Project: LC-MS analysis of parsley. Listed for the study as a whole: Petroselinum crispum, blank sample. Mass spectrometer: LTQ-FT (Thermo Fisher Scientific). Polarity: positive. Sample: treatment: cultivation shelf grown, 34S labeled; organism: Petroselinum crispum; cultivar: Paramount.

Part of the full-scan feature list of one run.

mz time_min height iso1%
1193.3225 46.95 1.2e5 57
614.3445 46.95 4.3e4 -
691.1350 46.95 3.9e4 -
552.9123 46.95 3.7e4 -
595.2029 47.01 6.4e4 27
560.1980 47.01 6.2e4 -
666.2251 47.01 3.0e4 32
965.3103 47.03 3.4e4 49
459.1499 47.09 6.8e4 18
451.0874 47.09 4.0e4 27
590.2600 47.09 3.0e4 28
555.2229 47.11 9.2e4 35
476.1764 47.11 3.8e4 31
614.3535 47.16 3.5e4 -
691.1432 47.16 3.1e4 -
552.9186 47.16 3.1e4 -
438.1599 47.19 3.2e4 47
706.2714 47.21 4.8e4 37
653.2233 47.23 1.2e5 34
979.3249 47.23 5.5e4 51
614.3294 47.23 4.2e4 -
434.2021 47.23 3.2e4 22
711.2290 47.26 7.4e4 35
1121.3529 47.26 6.6e4 85
552.8971 47.26 3.7e4 -
1161.3464 47.29 1.2e5 61
746.2665 47.29 1.1e5 43
997.2633 47.29 4.1e4 56
433.1051 47.31 1.0e5 23
671.2342 47.31 8.2e4 -
893.3242 47.39 1.1e5 50
857.3038 47.42 3.2e4 54
681.1672 47.44 1.2e5 38
751.3091 47.44 3.5e4 38
486.2537 47.44 2.9e4 -
647.1085 47.47 3.0e4 -
769.2885 47.47 2.9e4 35
542.1901 47.52 6.2e4 53
486.2552 47.55 8.2e4 23
581.1664 47.55 6.2e4 41
1215.3089 47.55 3.2e4 60
1119.3801 47.58 7.8e4 65
469.2286 47.58 5.7e4 21
651.0992 47.69 2.7e4 -
394.9279 47.72 3.1e4 -
691.1279 47.75 7.5e4 -
502.6417 47.75 4.9e4 -
394.9344 47.75 3.8e4 -
479.8503 47.75 2.9e4 -
843.0971 47.78 7.5e4 -
691.1129 47.78 6.8e4 -
519.2122 47.78 6.7e4 36
677.0231 47.78 5.3e4 -
1124.1132 47.78 4.9e4 -
789.8386 47.78 4.5e4 -
502.6275 47.78 4.3e4 -
563.8354 47.78 4.0e4 -
846.0722 47.78 3.8e4 -
394.9232 47.78 3.5e4 -
651.0967 47.78 3.5e4 31
1343.8783 47.78 2.7e4 -
368.5979 47.78 2.7e4 -
652.1784 47.81 1.2e5 21
614.3249 47.81 8.4e4 -
964.8263 47.81 7.5e4 -
552.8943 47.81 7.1e4 -
517.7174 47.81 7.1e4 -
562.9528 47.81 6.9e4 -
750.2049 47.81 6.2e4 -
516.9732 47.81 5.7e4 -
562.0730 47.81 5.7e4 -
561.1959 47.81 5.4e4 -
747.0881 47.81 5.3e4 -
1120.6112 47.81 5.2e4 -
560.3215 47.81 4.7e4 -
673.2210 47.81 4.5e4 -
1127.6379 47.81 4.2e4 -
610.5663 47.81 3.8e4 -
614.3102 47.81 3.7e4 -
518.8378 47.81 3.5e4 -
483.7229 47.81 3.2e4 -
518.0903 47.81 3.1e4 -
519.5873 47.81 3.0e4 57
691.0938 47.81 2.9e4 -
748.6432 47.85 4.6e4 -
481.1342 47.85 4.5e4 -
1301.3873 47.85 3.5e4 65
845.0782 47.85 3.1e4 -
615.7936 47.85 3.0e4 -
1125.8731 47.85 3.0e4 -
921.4940 47.85 2.7e4 -
614.7410 47.87 5.9e4 -
130.2342 47.87 5.8e4 -
612.6466 47.87 5.3e4 -
1301.1415 47.87 4.5e4 105
519.1141 47.87 4.2e4 -
650.9597 47.87 4.2e4 26
839.1629 47.87 3.2e4 -
614.3364 47.90 9.9e4 -
552.9041 47.90 8.3e4 -
691.1247 47.90 7.8e4 -
502.6362 47.90 5.9e4 -
789.8585 47.90 4.7e4 -
394.9306 47.90 4.4e4 -
1382.2076 47.90 4.1e4 -
518.4637 47.90 3.9e4 -
482.1018 47.90 3.4e4 -
651.0739 47.90 3.2e4 32
425.3143 47.90 3.2e4 -
460.7511 47.90 3.0e4 -
1353.9988 47.90 2.9e4 -
368.6027 47.90 2.8e4 -
962.2447 47.93 6.8e4 -
967.4214 47.93 5.9e4 -
959.6769 47.93 4.7e4 -
613.6919 47.93 3.2e4 -
691.1368 47.96 6.7e4 -
552.9099 47.96 5.9e4 -
502.6453 47.96 4.8e4 -
655.1673 47.96 4.4e4 -
675.7509 47.96 4.2e4 -
847.0686 47.96 3.8e4 -
394.9380 47.96 3.3e4 -
1105.7816 47.96 3.3e4 -
614.3460 48.01 7.5e4 -
614.3617 48.01 5.5e4 -
552.9263 48.01 4.8e4 -
651.3488 48.01 3.2e4 -
502.6460 48.04 3.2e4 -
534.1745 48.04 2.7e4 -
552.9167 48.07 3.5e4 -
463.1242 48.07 3.0e4 -
715.1887 48.15 6.1e4 36
753.2772 48.15 3.6e4 37
767.2568 48.18 5.1e4 36
301.0706 48.30 3.7e4 25
737.2307 48.30 2.8e4 -
439.1680 48.33 3.2e4 -
552.8924 48.33 2.8e4 -
614.3131 48.35 3.0e4 -
907.3047 48.37 4.8e4 46
301.0707 48.40 5.1e4 -
614.3580 48.42 2.7e4 -
371.6366 48.44 8.3e4 31
742.2666 48.44 5.0e4 43
463.1238 48.47 7.0e4 -
504.2081 48.49 5.4e4 26
797.2309 48.49 4.4e4 40
438.1604 48.49 3.7e4 55
767.2561 48.54 5.2e4 34
614.3572 48.56 4.0e4 -
691.1494 48.56 3.4e4 -
301.0706 48.61 7.1e4 -
716.2873 48.61 3.3e4 37
691.1879 48.63 4.6e4 20
614.3470 48.63 4.4e4 -
665.1730 48.63 3.9e4 -
691.1389 48.63 3.8e4 -
552.9141 48.63 3.8e4 -
551.1401 48.66 4.1e4 -
565.1195 48.69 6.6e4 25
301.0708 48.71 7.8e4 16
552.9213 48.71 2.7e4 -
429.1393 48.74 5.4e4 21
551.1403 48.74 4.5e4 33
614.3310 48.76 4.0e4 -
446.1660 48.79 1.1e5 19
1109.3011 48.79 3.3e4 59
614.3362 48.96 4.9e4 -
552.9041 48.96 4.3e4 -
691.1239 48.96 4.2e4 -
771.2143 48.96 3.7e4 43
866.2564 48.96 3.4e4 72
697.2498 48.96 3.1e4 50
502.6420 48.96 2.7e4 -
573.2545 49.01 1.2e5 33
590.2812 49.04 1.2e5 29
542.1896 49.04 5.1e4 -
614.3585 49.04 3.1e4 -
812.3014 49.06 4.7e4 89
614.3470 49.06 4.6e4 -
552.9139 49.06 3.9e4 -
687.2292 49.06 3.6e4 35
691.1440 49.09 3.6e4 -
1049.3516 49.09 2.8e4 45
371.6365 49.11 9.5e4 34
742.2667 49.11 6.7e4 34
691.1012 49.13 3.1e4 -
552.8851 49.13 2.8e4 -
894.2525 49.16 3.8e4 78
614.3347 49.23 3.0e4 -
541.2437 49.23 2.9e4 28
1473.3091 49.26 3.0e4 73
552.8928 49.28 3.4e4 -
691.1198 49.28 3.1e4 -
271.0602 49.28 2.9e4 20
871.3400 49.31 3.8e4 62
607.1664 49.33 8.9e4 35
614.3050 49.33 3.1e4 -
761.2299 49.36 4.9e4 45
565.1556 49.47 9.9e4 30
515.1186 49.50 3.7e4 33
614.3121 49.50 3.0e4 -
629.1714 49.52 9.7e4 33
439.1680 49.52 7.4e4 36
646.1983 49.52 2.7e4 30
772.3545 49.58 3.4e4 41
777.3098 49.61 4.1e4 52
689.2963 49.61 3.6e4 49
884.3347 49.67 3.2e4 55
849.3341 49.70 3.5e4 54
507.1652 49.70 2.7e4 -
692.2918 49.73 5.8e4 37
879.3446 49.73 5.0e4 49
819.2866 49.73 3.4e4 51
474.0658 49.76 4.1e4 35
553.1556 49.79 6.3e4 28
614.3705 49.79 2.9e4 -
271.0600 49.86 7.7e4 -
552.9067 49.86 3.6e4 -
1127.2898 49.89 7.6e4 51
873.2981 49.89 5.8e4 49
614.3055 49.89 3.3e4 -
614.3148 49.91 2.7e4 -
552.8970 49.94 3.4e4 -
1255.2638 49.97 6.9e4 58
552.9175 49.97 3.2e4 -
271.0601 50.00 1.1e5 13
438.1601 50.00 4.9e4 39
519.1256 50.02 4.7e4 25
614.3456 50.02 4.1e4 -
1205.3357 50.02 3.7e4 70
767.1673 50.05 4.7e4 38
704.2558 50.05 3.1e4 39
691.1187 50.08 3.5e4 -
614.3322 50.11 3.9e4 -
572.2548 50.25 6.0e4 23
763.2444 50.31 1.3e5 33
1037.2213 50.46 4.1e4 55
271.0600 50.46 2.7e4 -
512.2702 50.52 7.2e4 28
1023.2781 50.61 1.0e5 49
801.1885 50.61 5.4e4 41
827.2926 50.61 2.8e4 38
691.0962 50.61 2.7e4 -
676.2820 50.64 5.9e4 -
367.1388 50.68 1.0e5 21
659.2550 50.68 8.1e4 32
551.1765 50.68 6.2e4 36
495.1499 50.68 4.0e4 22
499.1812 50.71 3.3e4 -
311.1277 50.71 3.3e4 -
502.6418 50.71 2.9e4 -
677.2828 50.74 4.5e4 43
691.1229 50.74 3.8e4 -
313.0918 50.74 3.5e4 -
623.2128 50.77 7.5e4 -
1323.4527 50.77 5.0e4 71
614.3334 50.77 4.7e4 -
690.2667 50.77 4.7e4 -
552.9017 50.77 4.1e4 -
653.2427 50.77 3.2e4 26
774.2819 50.83 7.7e4 90
614.3244 50.83 4.6e4 -
552.8938 50.83 3.9e4 -
691.1099 50.83 3.7e4 -
877.3334 50.87 7.7e4 59
696.3080 50.87 6.4e4 26
430.1627 50.87 3.2e4 37
857.3036 50.90 8.6e4 51
885.3264 50.90 5.4e4 106
876.2771 50.90 3.0e4 -
550.1276 50.93 3.9e4 -
549.1605 50.96 8.6e4 26
845.3028 50.96 8.2e4 59
614.3458 50.96 4.9e4 -
552.9153 50.96 4.0e4 -
691.1355 50.96 3.2e4 -
779.2037 51.02 7.8e4 40
520.1171 51.02 4.4e4 -
691.1121 51.02 3.8e4 -
1189.3419 51.02 3.4e4 57
1323.4516 51.05 5.7e4 78
656.2317 51.05 3.9e4 -
1135.5552 51.05 3.6e4 65
341.1383 51.05 3.1e4 -
624.2163 51.05 3.0e4 -
653.2428 51.05 2.9e4 -
1358.4887 51.05 2.7e4 78
311.1278 51.09 3.7e4 33
1130.4096 51.09 2.9e4 76
691.1374 51.12 3.8e4 -
313.0918 51.12 3.6e4 19
924.3292 51.12 2.7e4 61
568.2492 51.15 2.7e4 -
425.1444 51.18 3.8e4 23
443.1549 51.18 3.7e4 28
614.3073 51.18 3.4e4 -
552.8788 51.18 3.3e4 -
1146.4034 51.18 3.1e4 54
918.3249 51.18 2.9e4 46
774.2921 51.21 4.4e4 -
459.1497 51.21 3.7e4 29
857.2142 51.21 3.2e4 42
588.1924 51.21 3.2e4 26
691.1068 51.25 3.1e4 -
481.1314 51.28 5.8e4 18
614.3314 51.28 3.4e4 -
497.1056 51.28 3.3e4 22
439.6695 51.28 3.0e4 -
438.1598 51.35 8.0e4 41
522.0862 51.35 2.7e4 -
712.3020 51.42 8.5e4 38
614.3133 51.42 3.5e4 -
588.2748 51.42 2.8e4 -
552.8839 51.42 2.7e4 -
691.0841 51.49 2.7e4 -
935.3175 51.52 9.7e4 46
598.2589 51.52 4.1e4 30
693.1653 51.66 7.8e4 37
696.3066 51.72 3.0e4 -
454.1727 51.79 3.0e4 -
691.1132 51.83 3.3e4 -
744.2800 51.83 3.1e4 41
425.0921 51.86 3.4e4 19
614.3057 51.89 3.9e4 -
687.2277 51.89 2.9e4 40
454.1729 52.01 4.9e4 32
579.1705 52.04 4.3e4 30
691.0861 52.04 2.7e4 -
877.3285 52.07 6.1e4 55
691.1032 52.07 3.1e4 -
709.2486 52.13 9.6e4 41
447.1649 52.16 5.0e4 41
614.3146 52.16 3.9e4 -
357.6621 52.16 3.6e4 32
552.8853 52.16 3.3e4 -
712.3017 52.22 4.8e4 39
531.2532 52.22 3.7e4 -
614.3407 52.25 3.3e4 -
476.1759 52.31 5.7e4 23
171.0762 52.31 2.7e4 -
1169.3843 52.31 2.7e4 83
614.3249 52.34 4.5e4 -
691.1143 52.34 3.8e4 -
691.0947 52.44 3.4e4 -
552.8788 52.44 3.3e4 -
183.0858 52.44 2.8e4 -
691.1281 52.48 2.8e4 -
614.3384 52.51 3.3e4 -
717.2022 52.51 3.1e4 40
744.2857 52.51 2.9e4 -
552.9056 52.51 2.8e4 -
849.2440 52.58 7.1e4 42
775.2799 52.58 4.7e4 27
552.8983 52.58 3.1e4 -
714.2750 52.65 3.7e4 34
183.0862 52.69 3.1e4 -
689.2479 52.72 4.0e4 45
973.5000 52.76 3.8e4 38
568.2485 52.79 7.1e4 32
495.1469 52.79 4.0e4 29
511.1210 52.82 3.7e4 22
614.2994 52.85 3.5e4 -
691.0835 52.85 2.8e4 -
183.0860 52.89 3.0e4 -
614.3270 52.99 3.7e4 -
552.8935 52.99 3.2e4 -
679.2381 53.02 1.0e5 36
485.2376 53.02 3.5e4 18
714.2754 53.02 3.1e4 -
1021.3176 53.06 5.6e4 38
614.3196 53.06 3.9e4 -
183.0862 53.06 2.8e4 -
454.6744 53.09 3.1e4 -
453.1388 53.12 5.4e4 20
585.1811 53.16 6.5e4 22
602.2074 53.16 6.0e4 28
691.0953 53.16 3.4e4 -
635.1602 53.19 6.4e4 27
653.2223 53.19 3.6e4 40
552.8873 53.19 3.5e4 -
856.3015 53.19 2.9e4 50
171.0763 53.19 2.7e4 -
171.0757 53.19 2.7e4 -
454.1728 53.22 9.0e4 43
919.2649 53.22 8.7e4 44
742.2843 53.22 5.3e4 37
744.2529 53.22 4.3e4 33
873.2960 53.28 1.1e5 44
614.3104 53.28 3.9e4 -
691.1051 53.28 3.4e4 -
552.8769 53.28 3.1e4 -
745.2332 53.35 6.3e4 35
479.1544 53.35 3.3e4 23
438.6615 53.35 3.1e4 -
584.2434 53.35 2.9e4 29
845.2651 53.55 4.9e4 46
614.3238 53.55 3.9e4 -
552.8924 53.55 3.4e4 -
